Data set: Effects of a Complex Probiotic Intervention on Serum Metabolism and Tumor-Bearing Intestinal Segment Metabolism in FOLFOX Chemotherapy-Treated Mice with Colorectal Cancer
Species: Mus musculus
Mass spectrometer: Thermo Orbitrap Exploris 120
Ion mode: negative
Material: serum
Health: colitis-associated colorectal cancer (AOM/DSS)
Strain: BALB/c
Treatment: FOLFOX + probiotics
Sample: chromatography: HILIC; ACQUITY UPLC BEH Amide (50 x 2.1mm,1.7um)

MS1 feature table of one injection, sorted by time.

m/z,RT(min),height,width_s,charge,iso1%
697.522,0.47,3.1e5,3,-,-
240.005,0.47,3.1e5,3,-,-
375.603,0.47,2.4e5,3,-,-
1007.607,0.47,2.2e5,4,-,-
243.043,0.48,8.1e5,5,-,-
890.506,0.48,7.8e5,5,1,33
273.974,0.48,4.8e5,5,-,-
874.609,0.48,4.4e5,3,-,-
862.478,0.48,4.1e5,4,-,-
787.593,0.48,4.0e5,5,-,-
141.091,0.48,3.9e5,5,-,-
403.187,0.48,3.9e5,3,-,-
902.545,0.48,3.9e5,8,-,-
197.042,0.48,3.4e5,3,-,-
860.478,0.48,2.8e5,3,-,-
229.180,0.48,2.2e5,3,-,-
443.142,0.49,1.3e6,3,-,-
253.143,0.49,1.3e6,7,-,-
445.140,0.49,1.1e6,3,-,-
363.216,0.49,1.1e6,3,-,-
217.002,0.49,9.9e5,9,-,-
789.611,0.49,8.6e5,7,-,-
888.507,0.49,5.2e5,5,-,-
76.970,0.49,4.5e5,7,-,-
900.632,0.49,4.3e5,3,-,-
258.963,0.49,4.3e5,3,-,-
210.007,0.49,4.0e5,4,-,-
843.658,0.49,3.8e5,7,-,-
237.112,0.49,2.7e5,3,-,-
279.612,0.49,1.7e5,3,-,-
125.035,0.50,6.5e5,3,-,-
331.059,0.50,4.0e5,3,-,-
178.050,0.50,3.4e5,5,-,-
208.064,0.50,3.0e5,3,-,-
473.361,0.50,2.8e5,12,-,-
496.271,0.50,2.7e5,4,-,-
315.252,0.52,9.2e5,3,-,-
169.849,0.52,2.8e5,5,-,-
201.024,0.52,2.4e5,6,-,-
874.593,0.53,1.5e6,3,1,68
151.947,0.53,1.1e6,24,-,-
932.673,0.53,8.9e5,3,-,-
910.687,0.53,8.2e5,3,-,-
159.102,0.53,8.1e5,5,-,-
367.211,0.53,6.3e5,4,-,-
164.034,0.53,4.9e5,5,-,-
231.047,0.53,4.8e5,3,-,-
127.076,0.53,3.8e5,5,-,-
531.297,0.53,3.3e5,4,-,-
342.172,0.53,3.1e5,3,-,-
295.153,0.53,2.6e5,7,-,-
96.512,0.54,1.9e6,2,-,-
912.571,0.54,1.8e6,3,1,65
154.947,0.54,1.7e6,26,-,-
856.620,0.54,1.5e6,2,1,41
187.133,0.54,1.4e6,3,-,-
207.992,0.54,9.8e5,3,-,-
147.029,0.54,8.9e5,4,-,-
914.504,0.54,8.9e5,2,1,36
912.507,0.54,7.3e5,5,-,-
231.063,0.54,4.1e5,3,-,-
227.128,0.54,4.0e5,3,-,-
886.688,0.54,3.2e5,9,-,-
147.065,0.54,3.0e5,5,-,-
175.097,0.54,3.0e5,6,-,-
225.112,0.54,2.5e5,5,-,-
127.039,0.54,2.2e5,5,-,-
99.290,0.55,1.9e6,3,-,-
89.175,0.55,1.3e6,3,-,-
327.107,0.55,1.2e6,3,-,-
882.610,0.55,1.1e6,3,1,84
958.640,0.55,9.8e5,5,-,-
89.286,0.55,6.4e5,3,-,-
187.096,0.55,3.2e5,4,-,-
180.033,0.55,2.9e5,5,-,-
520.245,0.55,2.3e5,19,-,-
641.086,0.55,2.2e5,7,-,-
86.172,0.56,1.8e6,3,-,-
770.509,0.56,1.7e6,3,1,39
86.508,0.56,1.4e6,5,-,-
788.557,0.56,1.4e6,3,1,52
790.572,0.56,7.6e5,3,-,-
956.623,0.56,7.5e5,3,1,64
86.620,0.56,7.0e5,4,-,-
810.505,0.56,6.4e5,4,-,-
555.345,0.56,4.8e5,3,-,-
557.360,0.56,4.3e5,3,-,-
85.836,0.56,3.9e5,3,-,-
89.510,0.56,3.8e5,3,-,-
109.040,0.56,2.8e5,7,-,-
293.086,0.56,2.3e5,5,-,-
928.587,0.57,1.9e6,3,1,61
843.547,0.57,1.8e6,2,-,-
93.509,0.57,1.6e6,3,-,-
83.505,0.57,1.5e6,3,-,-
952.586,0.57,1.4e6,3,-,-
83.057,0.57,1.3e6,3,-,-
862.554,0.57,1.2e6,3,1,75
575.465,0.57,9.8e5,8,1,39
353.232,0.57,9.1e5,4,-,-
924.557,0.57,9.0e5,3,1,71
89.399,0.57,6.5e5,5,-,-
86.396,0.57,6.1e5,3,-,-
96.942,0.57,4.0e5,16,-,-
579.496,0.57,4.0e5,7,-,-
943.596,0.57,3.9e5,6,-,-
281.238,0.57,2.7e5,3,-,-
93.621,0.58,1.4e6,4,-,-
720.494,0.58,1.3e6,4,1,45
86.284,0.58,1.3e6,3,-,-
732.493,0.58,1.2e6,3,1,58
577.481,0.58,1.0e6,6,1,41
529.329,0.58,9.8e5,4,1,23
770.564,0.58,9.5e5,5,-,-
838.556,0.58,9.5e5,3,-,-
83.170,0.58,9.3e5,3,-,-
734.508,0.58,8.3e5,3,-,-
80.390,0.58,8.3e5,3,-,-
744.495,0.58,8.1e5,4,-,-
93.733,0.58,8.1e5,3,-,-
86.732,0.58,7.6e5,3,-,-
83.618,0.58,7.5e5,5,-,-
718.479,0.58,6.6e5,3,-,-
535.398,0.58,5.5e5,3,-,-
835.635,0.58,5.1e5,7,-,-
336.147,0.58,5.0e5,5,-,-
83.281,0.58,4.7e5,3,-,-
967.598,0.58,4.7e5,3,-,-
531.345,0.58,4.6e5,3,-,-
763.544,0.58,4.6e5,3,-,-
86.844,0.58,4.5e5,3,-,-
573.449,0.58,4.4e5,7,-,-
547.434,0.58,3.8e5,5,-,-
591.460,0.58,3.6e5,9,-,-
94.180,0.58,3.4e5,3,-,-
83.729,0.58,3.4e5,5,-,-
239.057,0.58,3.2e5,11,-,-
262.143,0.58,3.1e5,4,-,-
178.043,0.58,1.9e5,3,-,-
301.102,0.59,1.2e6,3,-,-
708.493,0.59,8.8e5,3,-,-
901.554,0.59,6.6e5,7,-,-
265.107,0.59,5.5e5,6,-,-
85.171,0.59,4.8e5,4,-,-
145.086,0.59,4.7e5,7,-,-
527.313,0.59,4.7e5,3,-,-
80.838,0.59,4.3e5,4,-,-
932.619,0.59,3.7e5,5,-,-
84.947,0.59,2.6e5,3,-,-
85.282,0.59,2.2e5,3,-,-
91.066,0.60,1.9e6,5,-,-
228.159,0.60,6.8e5,8,-,-
801.569,0.60,5.8e5,3,-,-
91.177,0.60,4.9e5,3,-,-
254.175,0.60,4.5e5,7,-,-
593.476,0.60,4.1e5,9,-,-
106.040,0.60,3.1e5,7,-,-
799.557,0.62,8.8e5,5,-,-
240.159,0.62,3.9e5,7,-,-
201.112,0.63,6.9e5,9,-,-
876.556,0.63,5.2e5,4,-,-
194.048,0.63,5.1e5,6,-,-
180.015,0.63,5.0e5,5,-,-
88.175,0.63,3.0e5,3,-,-
154.036,0.63,2.8e5,4,-,-
906.605,0.64,1.9e6,3,1,36
783.605,0.64,1.8e6,7,-,-
499.283,0.64,1.7e6,4,1,22
784.618,0.64,1.7e6,5,1,53
271.190,0.64,1.4e6,3,-,-
287.006,0.64,1.4e6,3,-,-
239.127,0.64,1.4e6,4,-,-
252.159,0.64,1.3e6,4,-,-
80.951,0.64,1.3e6,3,-,-
163.025,0.64,1.2e6,3,-,-
266.138,0.64,1.2e6,5,-,-
810.631,0.64,1.1e6,7,1,40
117.070,0.64,1.1e6,3,-,-
82.504,0.64,1.1e6,3,-,-
795.545,0.64,1.1e6,4,1,45
142.060,0.64,1.1e6,5,-,-
80.727,0.64,8.9e5,5,-,-
119.034,0.64,7.7e5,9,-,-
904.588,0.64,7.4e5,5,1,74
77.836,0.64,7.2e5,3,-,-
88.064,0.64,7.2e5,4,-,-
892.551,0.64,7.1e5,3,-,-
908.617,0.64,7.1e5,4,-,-
81.062,0.64,6.7e5,3,-,-
166.050,0.64,6.7e5,5,-,-
147.011,0.64,6.7e5,7,-,-
84.065,0.64,6.4e5,3,-,-
199.133,0.64,6.0e5,4,-,-
365.195,0.64,5.6e5,8,-,-
674.510,0.64,5.6e5,3,-,-
77.612,0.64,5.4e5,3,-,-
521.418,0.64,5.0e5,9,-,-
183.102,0.64,5.0e5,5,-,-
132.048,0.64,4.7e5,3,-,-
90.950,0.64,4.7e5,5,-,-
147.044,0.64,4.7e5,3,-,-
771.568,0.64,4.6e5,5,-,-
686.509,0.64,4.5e5,2,-,-
888.593,0.64,4.5e5,7,-,-
269.247,0.64,4.1e5,7,-,-
772.579,0.64,4.1e5,5,-,-
496.245,0.64,4.0e5,16,-,-
242.056,0.64,3.8e5,8,-,-
157.123,0.64,3.7e5,7,-,-
125.035,0.64,3.6e5,4,-,-
304.235,0.64,3.6e5,7,-,-
551.465,0.64,3.6e5,5,-,-
237.112,0.64,3.4e5,3,-,-
241.071,0.64,3.2e5,7,-,-
83.841,0.64,3.2e5,4,-,-
946.567,0.64,3.0e5,7,-,-
281.174,0.64,3.0e5,9,-,-
79.957,0.64,2.9e5,7,-,-
107.050,0.64,2.7e5,3,-,-
156.943,0.64,2.7e5,6,-,-
99.008,0.65,1.7e6,6,-,-
75.008,0.65,1.5e6,7,-,-
282.250,0.65,1.5e6,5,-,-
335.221,0.65,1.2e6,4,-,-
349.237,0.65,1.2e6,3,-,-
157.086,0.65,1.1e6,5,-,-
151.039,0.65,1.1e6,7,-,-
163.039,0.65,1.1e6,9,-,-
447.167,0.65,1.1e6,4,-,-
512.267,0.65,1.0e6,6,-,-
327.231,0.65,9.8e5,5,-,-
860.560,0.65,9.3e5,3,1,72
119.016,0.65,8.5e5,7,-,-
145.050,0.65,7.9e5,8,-,-
201.148,0.65,7.4e5,4,-,-
351.216,0.65,7.2e5,7,-,-
862.574,0.65,7.0e5,3,-,-
496.271,0.65,6.9e5,6,1,48
161.998,0.65,6.8e5,4,-,-
226.144,0.65,6.8e5,5,-,-
132.074,0.65,6.4e5,20,-,-
285.206,0.65,6.3e5,5,-,-
513.269,0.65,5.6e5,5,-,-
255.079,0.65,5.6e5,5,-,-
367.211,0.65,5.2e5,3,-,-
86.024,0.65,5.2e5,5,-,-
255.159,0.65,5.0e5,7,-,-
325.183,0.65,4.5e5,31,-,-
859.529,0.65,4.4e5,10,-,-
349.148,0.65,4.3e5,3,-,-
250.143,0.65,4.0e5,5,-,-
214.144,0.65,3.8e5,7,-,-
277.216,0.65,3.7e5,3,-,-
127.947,0.65,3.6e5,13,-,-
311.167,0.65,3.6e5,32,-,-
98.024,0.65,3.5e5,13,-,-
103.039,0.65,3.5e5,7,-,-
211.096,0.65,3.4e5,4,-,-
852.538,0.65,2.7e5,5,-,-
297.242,0.65,2.4e5,7,-,-
116.071,0.65,2.1e5,7,-,-
179.055,0.65,2.1e5,14,-,-
761.577,0.66,1.9e6,7,1,43
333.205,0.66,1.9e6,5,1,25
433.278,0.66,1.2e6,6,1,28
339.056,0.66,1.0e6,3,-,-
555.270,0.66,7.7e5,7,1,43
377.232,0.66,7.2e5,4,-,-
465.302,0.66,6.1e5,12,-,-
531.271,0.66,5.5e5,8,-,-
251.095,0.66,5.5e5,32,-,-
76.970,0.66,5.4e5,7,-,-
519.403,0.66,5.2e5,9,-,-
857.514,0.66,4.1e5,11,-,-
175.024,0.66,4.0e5,20,-,-
279.159,0.66,3.8e5,4,-,-
145.013,0.66,3.7e5,13,-,-
130.087,0.66,3.5e5,7,-,-
268.154,0.66,3.4e5,4,-,-
357.081,0.66,2.2e5,3,-,-
984.622,0.67,1.8e6,3,1,52
498.287,0.67,1.5e6,11,-,-
934.595,0.67,1.4e6,4,1,59
355.086,0.67,1.4e6,5,-,-
101.060,0.67,1.3e6,5,-,-
215.013,0.67,9.7e5,12,-,-
457.279,0.67,9.3e5,6,1,34
511.252,0.67,8.7e5,3,-,-
900.589,0.67,8.7e5,3,-,-
459.294,0.67,8.6e5,6,-,-
914.548,0.67,8.1e5,6,1,55
461.309,0.67,7.8e5,5,-,-
299.076,0.67,7.7e5,5,-,-
962.629,0.67,7.5e5,5,1,35
250.110,0.67,7.1e5,4,-,-
926.607,0.67,6.8e5,6,1,62
916.566,0.67,6.5e5,3,-,-
173.008,0.67,6.0e5,10,-,-
942.580,0.67,6.0e5,4,1,49
447.203,0.67,5.2e5,8,-,-
937.609,0.67,5.2e5,7,1,80
239.077,0.67,4.9e5,3,-,-
944.594,0.67,4.9e5,4,-,-
994.615,0.67,4.3e5,4,-,-
996.632,0.67,3.3e5,3,-,-
223.045,0.67,3.1e5,3,-,-
83.013,0.67,2.9e5,7,-,-
359.123,0.67,2.9e5,3,-,-
97.040,0.67,2.9e5,38,-,-
910.598,0.67,2.7e5,3,-,-
557.285,0.67,2.7e5,5,-,-
191.001,0.67,2.6e5,5,-,-
285.062,0.67,2.4e5,11,-,-
257.174,0.68,1.5e6,6,-,-
103.003,0.68,1.2e6,7,-,-
986.634,0.68,1.1e6,3,1,45
399.183,0.68,1.1e6,5,-,-
1012.654,0.68,8.8e5,3,-,-
871.687,0.68,8.7e5,15,1,54
270.170,0.68,6.0e5,6,-,-
483.305,0.68,5.8e5,3,-,-
337.149,0.68,4.5e5,4,-,-
184.060,0.68,4.5e5,3,-,-
886.546,0.68,4.0e5,32,-,-
349.102,0.68,3.8e5,3,-,-
369.299,0.68,3.8e5,3,-,-
1014.667,0.68,3.5e5,2,-,-
281.050,0.68,3.5e5,7,-,-
290.061,0.69,1.7e6,5,-,-
172.957,0.69,1.3e6,7,-,-
187.133,0.69,1.1e6,6,-,-
309.069,0.69,6.5e5,3,-,-
250.967,0.69,3.0e5,5,-,-
245.117,0.69,2.7e5,5,-,-
325.043,0.69,2.6e5,3,-,-
297.065,0.70,6.5e5,4,-,-
190.035,0.70,3.7e5,14,-,-
511.303,0.70,3.5e5,5,-,-
172.990,0.70,2.2e5,5,-,-
796.585,0.70,2.1e5,6,-,-
375.252,0.70,1.4e5,3,-,-
509.286,0.71,1.8e6,14,1,27
232.923,0.71,5.8e5,5,-,-
151.060,0.71,3.5e5,4,-,-
191.072,0.71,3.5e5,3,-,-
102.019,0.71,3.4e5,14,-,-
753.454,0.71,2.6e5,14,-,-
309.118,0.71,1.7e5,6,-,-
277.073,0.71,1.6e5,3,-,-
887.555,0.71,1.5e5,19,-,-
751.439,0.72,6.0e5,12,1,48
313.091,0.72,5.3e5,5,-,-
901.540,0.72,4.5e5,25,-,-
135.044,0.72,4.3e5,6,-,-
267.071,0.72,2.4e5,13,-,-
765.458,0.72,2.1e5,10,-,-
423.200,0.72,1.3e5,5,-,-
180.033,0.74,9.1e5,9,-,-
315.082,0.74,7.7e5,3,-,-
91.055,0.74,7.4e5,6,-,-
140.009,0.74,5.6e5,4,-,-
87.004,0.74,3.5e5,11,-,-
249.061,0.74,3.4e5,5,-,-
778.534,0.74,3.4e5,6,-,-
861.603,0.74,1.1e5,5,-,-
895.580,0.74,1.1e5,10,-,-
376.065,0.74,9.2e4,5,-,-
507.271,0.75,1.1e6,21,1,26
217.047,0.75,1.7e5,5,-,-
863.577,0.75,1.3e5,5,-,-
783.515,0.75,1.2e5,19,-,-
240.035,0.76,6.2e5,29,-,-
261.052,0.76,3.1e5,3,-,-
868.562,0.76,3.0e5,10,-,-
245.042,0.76,1.6e5,3,-,-
944.557,0.76,1.2e5,8,-,-
448.170,0.76,1.1e5,5,-,-
786.505,0.76,1.0e5,6,-,-
93.841,0.76,1.0e5,7,-,-
133.050,0.77,8.4e5,11,-,-
218.045,0.77,6.9e5,14,-,-
363.072,0.77,4.7e5,17,-,-
870.575,0.77,3.3e5,9,-,-
834.581,0.77,2.4e5,10,1,61
261.024,0.77,2.0e5,11,-,-
591.351,0.77,1.8e5,14,-,-
162.982,0.77,1.5e5,28,-,-
921.601,0.77,1.3e5,7,-,-
211.133,0.77,1.2e5,7,-,-
235.045,0.77,1.1e5,10,-,-
894.576,0.78,1.4e5,8,-,-
362.076,0.78,1.2e5,15,-,-
972.552,0.78,1.1e5,6,1,87
186.087,0.78,7.4e4,6,-,-
137.035,0.79,2.2e5,4,-,-
983.600,0.79,9.2e4,5,-,-
383.205,0.79,9.0e4,5,-,-
287.015,0.80,6.6e5,5,-,-
896.596,0.80,4.5e5,10,-,-
871.580,0.80,2.8e5,10,-,-
